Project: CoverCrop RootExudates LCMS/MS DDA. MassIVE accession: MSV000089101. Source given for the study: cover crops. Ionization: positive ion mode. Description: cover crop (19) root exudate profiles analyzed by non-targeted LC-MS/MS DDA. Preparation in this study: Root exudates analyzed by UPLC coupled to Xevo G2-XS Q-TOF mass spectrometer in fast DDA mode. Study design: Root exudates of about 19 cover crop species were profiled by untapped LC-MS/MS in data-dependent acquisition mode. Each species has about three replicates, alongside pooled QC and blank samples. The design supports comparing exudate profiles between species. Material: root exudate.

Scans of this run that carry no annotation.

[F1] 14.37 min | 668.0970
115.0841  999
290.2111  490
312.3036  584
340.1952  396
353.2904  396
357.1458  452
397.4269  565
600.8618  471
621.4178  528
662.3892  848

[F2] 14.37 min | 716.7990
119.0792  60
133.0840  60
159.1412  67
175.1353  137
424.3663  120
435.2150  63
453.1201  60
460.4064  67
632.5633  63
716.8016  999

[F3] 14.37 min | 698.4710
100.1133  794
166.1872  512
175.1274  512
211.1549  538
230.1541  512
271.0867  512
491.5666  999
563.2525  768
618.2859  692
618.9222  538

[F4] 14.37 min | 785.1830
113.0638  46
493.3994  42
533.3965  30
653.7715  34
701.4011  56
705.5338  28
707.4752  35
753.0531  32
762.8383  38
785.1855  999

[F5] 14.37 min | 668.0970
57.0312  536
116.0834  610
214.1404  962
231.1597  814
234.1517  518
316.1922  999
329.2441  795
389.2551  555
408.2577  758
657.5307  629

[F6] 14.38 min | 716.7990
229.1434  405
240.2387  391
501.3909  478
507.2553  434
507.5969  405
523.2517  405
525.8567  999
547.3527  405
616.9378  405
658.3724  884

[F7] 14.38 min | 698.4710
87.9457  806
173.1188  902
233.1748  902
255.9445  935
411.2736  774
529.1638  999
597.3452  806
604.4299  806
656.4230  806
663.5332  838

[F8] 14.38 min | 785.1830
197.1233  42
492.2858  42
501.3348  41
560.6332  47
614.9593  70
629.4256  39
687.9008  63
689.7484  39
703.9750  54
785.1893  999

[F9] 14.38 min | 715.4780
133.0850  924
202.1189  999
351.1677  528
359.2322  471
381.2322  565
496.3087  565
503.3002  565
603.8006  565
670.4456  528
682.4566  565

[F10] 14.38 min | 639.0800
80.9477  545
175.1315  726
283.2575  606
338.9333  666
453.2745  606
504.8371  999
533.4561  666
535.3230  575
541.4684  606
616.1102  787

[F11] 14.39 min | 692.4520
117.0910  34
231.1983  28
233.1701  43
283.2651  29
477.6810  26
521.4200  23
627.0485  26
659.0818  24
668.1011  37
692.4584  999

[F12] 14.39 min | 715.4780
87.0481  291
133.0932  531
233.1754  323
312.2011  541
503.3147  468
504.8268  281
505.8408  406
524.8593  489
622.3989  999
680.4736  385

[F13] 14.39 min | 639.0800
104.1066  240
270.1786  316
283.2724  999
313.2786  266
517.1063  303
585.3632  291
585.8782  557
598.9827  506
637.0153  266

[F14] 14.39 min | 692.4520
136.0956  532
175.1314  638
270.1345  638
306.2054  680
405.3327  595
490.5447  871
496.2992  999
527.3998  532
651.4156  553
673.4529  766

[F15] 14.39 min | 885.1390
84.0926  226
175.1321  425
186.1247  501
273.1964  583
309.2464  398
447.3030  302
681.4596  213
851.5796  233
868.3292  226
885.1358  999

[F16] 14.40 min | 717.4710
59.0478  53
178.1290  66
214.1344  51
296.1978  49
393.2674  53
649.0948  72
678.9472  96
690.2015  62
717.4615  515
717.4812  999

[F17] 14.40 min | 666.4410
117.0895  626
158.0999  910
244.1577  492
322.1958  536
352.2159  745
439.2756  865
473.4175  999
554.9018  581
639.1017  566
646.1644  536

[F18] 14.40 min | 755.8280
100.1146  26
215.1506  32
273.1764  43
305.0740  31
390.3363  27
527.3589  31
656.5156  27
714.9678  34
725.5449  31
755.8362  999

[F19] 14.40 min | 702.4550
90.0691  293
169.0522  439
186.1289  999
209.0805  320
310.2096  519
353.2382  560
368.7408  280
563.3973  413
567.5670  320
657.4673  386

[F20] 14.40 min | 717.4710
74.0974  19
101.0587  18
328.2484  18
492.9402  23
503.3201  17
528.3995  19
546.3250  19
608.3963  23
629.1101  20
717.4760  999

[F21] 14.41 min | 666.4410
133.0864  999
175.1075  811
265.2150  716
413.3041  584
439.3084  490
467.8062  471
569.8608  471
585.5215  528
648.5955  622
666.4462  678

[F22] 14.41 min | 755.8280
247.1707  53
249.2604  35
356.7843  60
487.9255  81
506.3419  32
576.5343  57
592.8748  36
701.7885  34
741.8987  36
755.8334  999

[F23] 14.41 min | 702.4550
81.0337  705
356.0825  490
368.2480  568
417.2689  842
433.1591  607
492.7927  548
527.6059  509
600.5988  490
674.1135  646
679.4663  999

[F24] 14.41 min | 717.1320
113.1323  15
277.1012  13
426.2971  17
527.3926  15
591.3698  15
688.8527  20
701.9919  14
704.5211  22
712.3596  17
717.1382  999

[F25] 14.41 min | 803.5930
122.0892  53
191.1316  22
312.7610  20
523.3364  21
618.4330  29
633.5011  24
664.5869  28
767.4887  32
780.5126  23
803.5997  999

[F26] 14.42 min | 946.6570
467.9779  37
623.1811  23
692.1249  114
754.0754  28
755.8343  45
795.3999  34
862.3913  23
884.0739  50
898.5335  26
946.6471  999

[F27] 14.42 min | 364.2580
88.0216  999
211.1485  757
225.1649  636
233.1179  636
278.1279  696
291.1307  878
307.1313  757
347.1899  666
347.2383  757
347.2833  787

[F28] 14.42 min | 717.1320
180.9151  28
187.1502  25
389.2494  20
463.3941  24
633.5175  26
675.9077  22
677.4260  30
677.5041  21
682.5914  24
717.1416  999

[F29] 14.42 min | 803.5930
100.1219  66
234.1859  39
505.8375  45
531.4323  48
622.4232  26
670.1014  26
699.1605  27
757.5219  27
780.5283  36
803.6023  999

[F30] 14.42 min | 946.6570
193.1109  22
420.3227  23
489.4385  17
609.4387  30
623.0142  21
669.4615  22
689.4529  19
727.1274  20
799.5278  20
946.6482  999

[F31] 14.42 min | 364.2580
135.0380  281
160.0740  281
223.0962  406
226.1050  999
231.1216  343
256.3201  453
265.1801  422
279.2499  375
291.1263  296
346.1686  296

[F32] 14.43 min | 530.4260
105.0060  999
127.0681  393
134.0468  377
144.0783  360
295.1654  377
337.0230  327
345.1184  426
471.2984  622
471.3158  360
495.3437  344

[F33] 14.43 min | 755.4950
373.2331  352
467.3027  281
506.8200  338
588.1371  465
610.2106  999
622.4456  493
642.4288  352
644.6292  718
696.5480  310
713.4896  352

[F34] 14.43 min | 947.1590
118.0994  26
498.1424  15
632.5396  15
656.0104  23
709.9941  21
750.5165  36
778.8566  23
879.5720  18
918.9608  16
947.1564  999

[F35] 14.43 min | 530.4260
103.9844  259
107.0873  282
248.1999  317
289.1508  447
295.1839  482
386.9736  294
416.2754  846
431.2409  364
449.3856  999
504.1842  282

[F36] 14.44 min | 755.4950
441.2877  84
455.3698  24
504.8353  29
521.3439  38
565.9118  30
632.5238  42
694.8384  26
703.5669  49
714.9781  26
755.4996  999

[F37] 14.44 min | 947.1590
113.1348  22
400.4481  25
603.6586  34
663.4875  31
692.5404  17
741.7125  18
780.5297  17
789.4976  21
861.0762  26
947.1510  999

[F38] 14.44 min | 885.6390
157.1007  98
214.8496  57
243.1049  87
273.1877  63
429.2876  65
455.3621  63
545.3805  65
679.4564  63
741.6077  85
885.6485  999

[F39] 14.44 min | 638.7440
62.9828  799
109.1022  633
361.1517  599
362.3166  599
442.1135  899
550.3580  799
572.1082  999
588.2267  666
594.4147  666
621.4207  699

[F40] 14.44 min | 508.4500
100.0742  87
100.1112  36
111.0482  93
128.0728  350
128.0813  75
129.0510  45
182.1600  191
210.1494  999
211.1532  84
228.1556  35

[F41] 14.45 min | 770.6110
55.0524  162
100.1115  999
100.1252  279
181.1110  139
267.1734  206
605.8867  145
633.0025  151
635.4068  245
646.9778  480
770.6104  423

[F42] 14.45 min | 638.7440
304.2781  379
306.1903  515
340.6951  379
352.1273  318
495.3192  454
517.7371  500
591.9619  318
592.8541  379
598.3145  363
634.1468  999

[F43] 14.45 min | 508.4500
101.0677  49
111.0449  43
111.0520  58
128.0658  146
128.0730  334
182.1548  216
210.1478  999
211.1553  113
211.1616  43
248.1702  44

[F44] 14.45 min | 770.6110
100.1119  999
100.1241  371
233.1570  110
295.1104  233
361.2199  110
487.4525  151
505.2926  151
511.3025  101
692.1355  275
730.0777  197

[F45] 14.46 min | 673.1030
319.2518  410
337.8727  642
375.2308  410
460.2028  393
474.3690  500
497.8823  446
505.3268  999
628.5012  428
659.0950  375
668.0435  393

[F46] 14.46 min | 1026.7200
497.1257  27
585.4230  43
682.4700  85
778.5729  29
889.5899  61
942.7345  72
966.6371  31
997.7052  34
1005.5421  30
1026.7063  999

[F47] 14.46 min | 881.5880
59.0507  39
357.7935  204
452.3607  38
616.8968  48
753.5283  117
837.0020  69
841.3529  38
860.6130  35
863.6274  42
881.5861  999

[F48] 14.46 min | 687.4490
173.1580  45
273.1793  51
327.2628  320
459.2725  39
503.3012  54
527.3979  374
545.0278  98
637.0464  44
664.7615  56
687.4561  999

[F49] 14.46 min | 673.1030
116.0798  13
177.0286  12
291.2180  12
469.8525  12
505.0222  12
571.1714  12
576.8505  28
611.4944  12
632.5471  16
673.1129  999

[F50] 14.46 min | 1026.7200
429.2954  999
515.7963  906
519.1027  430
767.5318  707
810.9675  415
853.9364  307
884.7239  323
893.8865  307
977.6280  353
1024.7673  307

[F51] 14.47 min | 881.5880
117.0912  67
204.1537  85
292.7014  54
562.6778  54
659.4933  59
732.1664  61
802.5217  57
835.7842  51
865.6038  67
881.5848  999

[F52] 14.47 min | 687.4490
117.0925  86
291.2163  124
327.2521  273
527.3829  164
527.4034  388
585.2413  88
585.4741  107
609.4301  113
659.7520  176
687.4395  999

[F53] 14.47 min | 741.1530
273.1816  72
295.1563  119
403.3570  56
529.3983  63
571.4171  51
600.6008  56
616.9166  63
645.4092  70
698.9964  70
741.1504  999

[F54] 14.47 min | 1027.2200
247.1597  415
291.2136  434
607.4268  509
653.3822  358
698.4822  754
702.8268  396
751.8779  622
873.6245  999
900.6962  452
947.9690  509

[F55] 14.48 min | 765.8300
227.1973  57
331.2169  83
426.3573  55
459.2430  57
558.2478  199
583.8394  64
681.0682  62
725.2576  66
739.4475  140
765.8389  999

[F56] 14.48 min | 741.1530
157.1234  31
175.9479  23
327.1600  25
380.2330  27
436.8110  53
486.9855  34
679.5364  25
698.5020  32
736.7809  27
741.1599  999

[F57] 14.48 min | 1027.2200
369.3723  451
455.2726  431
543.8924  803
544.0341  490
651.0209  705
686.9131  412
703.4146  412
847.3102  999
882.5703  647
991.7204  431

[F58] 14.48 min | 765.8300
232.1680  316
255.2385  999
451.3501  316
587.3752  658
590.0626  468
643.7692  392
648.4406  329
694.3673  341
703.5011  405
728.9988  329

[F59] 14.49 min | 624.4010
185.1272  678
370.2859  999
395.2058  892
398.1400  714
419.8997  749
494.3815  821
550.4141  714
579.0432  714
606.4993  749
607.5172  714

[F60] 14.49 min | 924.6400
343.0573  51
544.4148  38
679.4642  34
707.1357  37
760.9947  50
792.7852  142
875.1033  51
906.2455  33
914.5776  34
924.6405  999

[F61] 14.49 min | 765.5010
145.1063  64
157.1215  64
191.1254  69
215.0588  103
255.2369  113
367.1161  62
383.2528  185
684.9754  71
693.3768  101
765.5029  999

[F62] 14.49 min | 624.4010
241.2197  684
280.9994  578
329.1483  526
341.2067  526
371.1628  842
425.2158  710
456.2740  631
493.9026  552
496.3088  526
562.3521  999

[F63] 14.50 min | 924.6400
165.9161  36
371.1136  62
506.4248  37
618.9575  42
754.9152  33
758.7187  46
831.2504  53
897.6125  44
924.6268  999
924.6530  446

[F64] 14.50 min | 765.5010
255.2298  80
255.2459  144
283.2549  62
383.3519  62
512.9308  53
525.3602  77
658.3915  53
686.4687  60
737.8239  59
765.4999  999

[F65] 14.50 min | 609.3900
221.0889  928
266.2157  428
371.3668  446
527.9388  535
535.3350  428
536.1657  999
569.3608  714
569.4704  464
590.0436  803
590.4121  678

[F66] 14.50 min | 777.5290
356.0810  59
434.2782  44
467.3174  130
481.1606  123
495.8372  42
649.1744  50
683.3995  42
714.4944  89
750.4336  56
777.5332  999

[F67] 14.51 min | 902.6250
197.2237  25
281.2748  27
340.2424  24
527.4686  21
624.0961  25
629.3337  26
676.1051  37
734.1823  24
883.5797  25
902.6147  999

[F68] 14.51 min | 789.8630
203.0737  49
335.0755  40
511.4466  42
539.8635  81
559.2598  40
673.3685  54
723.1252  45
736.4979  42
752.4281  126
789.8542  999

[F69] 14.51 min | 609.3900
183.1463  999
404.3730  562
478.0591  874
539.3117  655
569.3636  687
569.4377  655
572.5087  624
590.0490  781
591.0693  874

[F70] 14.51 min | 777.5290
177.0271  153
186.1229  102
295.1580  88
429.1006  180
445.2622  85
660.8507  88
685.4089  92
692.1288  194
713.5243  112
777.5262  999

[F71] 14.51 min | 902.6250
426.1476  16
490.5949  23
552.5919  19
579.9973  16
687.7913  17
750.8365  18
839.6393  17
861.9596  20
885.4939  16
902.6260  999

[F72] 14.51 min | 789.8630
159.1396  47
177.1158  59
447.3503  84
555.4127  51
681.8266  101
721.9113  54
727.5074  52
750.5308  177
758.8649  84
789.8593  999

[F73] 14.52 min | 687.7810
59.0463  16
77.0402  17
99.0816  15
244.1594  15
425.2980  15
447.2953  28
621.1834  15
638.7524  17
661.4108  25
687.7894  999

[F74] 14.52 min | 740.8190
252.1423  265
309.0952  255
331.2284  275
452.3083  316
591.3981  336
604.5948  999
684.8004  265
686.2284  336
699.4012  418
717.1414  408

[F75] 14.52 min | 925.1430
177.1189  28
302.7083  28
444.5290  19
583.3860  23
584.4644  33
628.4673  24
692.4595  25
862.9982  32
868.9178  26
925.1402  999

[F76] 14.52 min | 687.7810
231.1696  457
349.2688  525
367.2343  491
407.3013  423
429.2824  813
441.3151  474
503.3215  457
525.3666  999
540.7971  474
563.3731  627

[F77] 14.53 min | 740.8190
160.0338  29
199.0320  26
239.1544  27
309.2269  39
402.2598  40
434.2522  38
525.0178  26
562.8758  76
692.1353  28
740.8236  999

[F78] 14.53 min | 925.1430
355.0681  14
372.0996  13
642.6027  17
645.4328  32
679.6359  14
719.4527  28
851.6873  40
857.0283  14
876.1436  13
925.1380  999

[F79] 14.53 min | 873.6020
390.2172  5
581.2237  6
633.7505  5
673.1176  7
771.4131  13
789.5652  7
816.6072  6
868.5981  7
873.6019  999

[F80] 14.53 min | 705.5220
207.1203  25
211.0991  43
263.0939  41
344.2089  27
431.2887  30
447.3079  27
489.8330  28
661.3967  30
693.4825  29
705.5320  999

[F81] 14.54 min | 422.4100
74.1041  31
98.1018  40
135.1165  30
150.1357  29
151.1488  30
172.1717  29
277.0770  33
340.3583  999
340.3690  383
341.3655  340

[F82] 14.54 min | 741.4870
101.0928  25
117.0829  22
271.1812  29
373.2596  30
504.3015  24
588.2614  40
660.6433  53
669.4623  41
688.4669  31
741.4913  999

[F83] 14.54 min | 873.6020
654.3589  11
672.3181  5
692.7910  5
759.6231  6
873.6000  999

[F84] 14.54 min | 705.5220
197.0824  27
371.3349  34
379.2428  50
489.3033  31
568.8797  101
589.4617  25
657.5878  32
663.4745  68
691.9565  36
705.5305  999

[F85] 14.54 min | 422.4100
89.0691  34
97.0969  38
163.0043  37
190.1685  48
340.3598  999
341.3601  142
341.3739  110
371.8534  38
382.1903  37
382.4295  46

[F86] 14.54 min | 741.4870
89.0572  20
210.1561  28
233.1633  23
617.9985  21
622.3236  34
663.7737  23
697.4357  32
701.3783  23
714.4518  42
741.4979  999

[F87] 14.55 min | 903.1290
522.3779  12
704.4277  26
715.4674  15
733.1481  17
818.8086  11
820.9272  12
822.9402  12
862.5855  11
875.5302  13
903.1258  999

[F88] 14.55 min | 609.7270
157.0882  702
180.1823  328
281.0585  375
327.3528  984
328.3415  359
355.0934  515
564.4960  390
566.4440  406
567.3432  640
569.3705  999

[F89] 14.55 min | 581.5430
117.0861  152
157.1291  163
282.2845  999
315.3029  244
325.3150  512
325.3318  232
396.1728  163
493.9721  163
563.5524  212
564.5610  344

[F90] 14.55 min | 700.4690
395.7497  204
438.2898  480
441.3281  256
447.3027  388
548.3484  302
558.4057  191
623.6196  230
640.7125  361
673.1270  999
683.6188  230

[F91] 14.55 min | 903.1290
169.2010  11
173.1265  9
688.5693  9
692.1147  9
702.5394  13
705.4908  9
717.4531  19
874.1063  10
895.1581  10
903.1279  999

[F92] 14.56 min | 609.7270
281.0485  605
311.2467  999
326.3323  868
329.2378  658
379.2494  710
379.8413  631
415.2750  736
557.6185  579
577.0092  868
598.0366  710

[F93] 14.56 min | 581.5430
133.0797  159
187.1496  153
270.9769  217
282.2794  639
282.2874  384
325.3244  999
343.3252  191
343.3376  300
380.2327  217
564.5327  242

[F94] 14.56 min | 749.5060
233.1715  286
421.2609  551
429.2990  383
439.2768  394
477.2983  178
584.3806  184
653.4131  146
668.9796  146
705.4792  157
749.5112  999

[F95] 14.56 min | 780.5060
185.1350  435
206.1434  934
302.1999  521
381.2571  521
421.2642  674
505.3118  565
564.0255  521
702.4857  999
707.1384  521
757.0657  543

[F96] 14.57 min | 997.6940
355.0268  68
459.8741  59
564.1103  96
591.5969  76
685.6838  59
815.5887  59
916.8724  76
963.4261  62
993.2823  118
997.6949  999

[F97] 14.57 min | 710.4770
283.1121  739
293.1938  999
388.2567  539
542.2792  659
574.8789  659
581.3494  599
609.7449  500
629.0045  819
675.6454  519
710.4688  919

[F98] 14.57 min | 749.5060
133.0906  378
223.1333  307
294.6780  337
377.2760  358
409.7548  450
482.3002  297
620.4023  552
687.4482  348
732.7385  297
749.5093  999

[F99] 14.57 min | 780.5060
89.0653  949
175.1457  999
231.9883  666
233.1814  400
237.1337  350
329.6714  633
628.3201  383
663.1799  466
699.9540  366
739.5200  416

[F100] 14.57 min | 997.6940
355.0718  47
598.3620  40
693.3622  43
746.9396  49
779.6808  38
869.8391  40
915.7055  38
969.7988  41
969.9575  154
997.6808  999

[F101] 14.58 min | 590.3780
243.0794  816
335.8755  367
352.9704  490
355.2329  408
419.1092  387
470.7101  387
547.7799  999
579.2458  367

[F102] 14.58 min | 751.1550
145.1032  32
175.1301  32
186.1152  35
270.1924  34
541.4659  53
550.4938  31
594.4507  62
621.4076  39
665.4858  35
751.1613  999

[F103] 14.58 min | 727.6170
248.1634  314
262.1770  329
276.1964  999
276.2117  294
277.1912  344
374.2979  329
374.3155  727
405.3457  459
419.3646  352
727.6087  497

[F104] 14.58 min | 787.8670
115.0781  632
204.9467  754
215.1672  734
369.6901  652
468.8000  632
506.3716  958
563.3948  775
584.3709  877
681.4556  816
737.4902  999

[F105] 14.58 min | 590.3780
80.9498  536
93.0744  292
202.0525  256
242.1398  256
250.9044  402
388.2533  292
526.3164  256
555.0147  317
579.2893  999
584.3941  341

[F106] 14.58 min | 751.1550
79.0606  51
125.0620  27
226.9599  29
279.1511  32
624.7225  45
660.0590  29
692.1224  32
692.5342  41
694.5317  83
751.1574  999

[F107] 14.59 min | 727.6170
222.1913  282
262.1770  377
276.1928  324
350.2156  470
374.3011  999
376.3357  265
405.3502  478
491.3278  273
573.5133  324
686.4575  572

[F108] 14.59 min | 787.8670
133.0926  400
281.1870  379
323.7242  484
373.2491  347
439.3020  820
455.2355  315
458.6994  315
483.3391  505
521.3210  999
771.2053  431

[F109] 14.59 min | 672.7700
104.1127  682
233.1711  658
375.4249  999
407.3799  585
459.2867  926
506.3217  755
543.7257  804
545.3866  999
568.8666  585
635.4075  804

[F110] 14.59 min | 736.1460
100.1107  611
170.1481  638
186.1229  777
217.1454  916
371.2252  971
544.7000  638
609.4167  888
667.4439  888
679.4794  999
700.5959  971

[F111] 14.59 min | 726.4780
276.1868  55
374.3032  53
614.7301  66
622.2338  83
671.8981  105
685.4378  89
685.4864  53
686.4484  55
697.4495  153
726.4842  999

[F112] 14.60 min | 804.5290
158.1211  72
223.7910  57
291.2183  75
314.0836  86
435.2528  92
617.5630  126
634.4224  103
663.2941  57
744.3352  120
804.5336  999

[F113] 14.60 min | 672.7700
176.1353  354
252.1672  661
265.1833  999
279.1666  415
325.0565  415
448.2356  354
455.3167  399
526.4608  369
600.4156  507
669.4660  507

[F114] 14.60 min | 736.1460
184.0538  178
231.2036  62
271.1500  62
491.3241  106
609.7285  55
646.5229  132
707.4559  65
709.8903  72
714.9484  60
736.1511  999

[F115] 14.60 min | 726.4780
249.1823  104
262.1796  68
263.1984  58
317.1820  69
374.2959  84
533.3409  69
685.4387  145
686.4311  68
712.5321  59
726.4794  999

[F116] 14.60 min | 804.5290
231.9339  74
371.1609  66
478.0580  89
616.5054  63
664.3831  146
719.7914  74
776.9965  194
777.5052  69
799.8085  63
804.5201  999

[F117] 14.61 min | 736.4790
225.1864  45
319.0482  56
407.3052  67
409.3486  54
454.9083  95
474.8631  52
499.8743  69
696.9847  45
728.4401  73
736.4777  999

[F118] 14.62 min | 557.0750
171.0929  480
218.0866  365
220.0914  365
279.0978  999
333.2461  577
458.1506  480
481.3431  442
485.4241  480
538.4899  519
540.5095  423
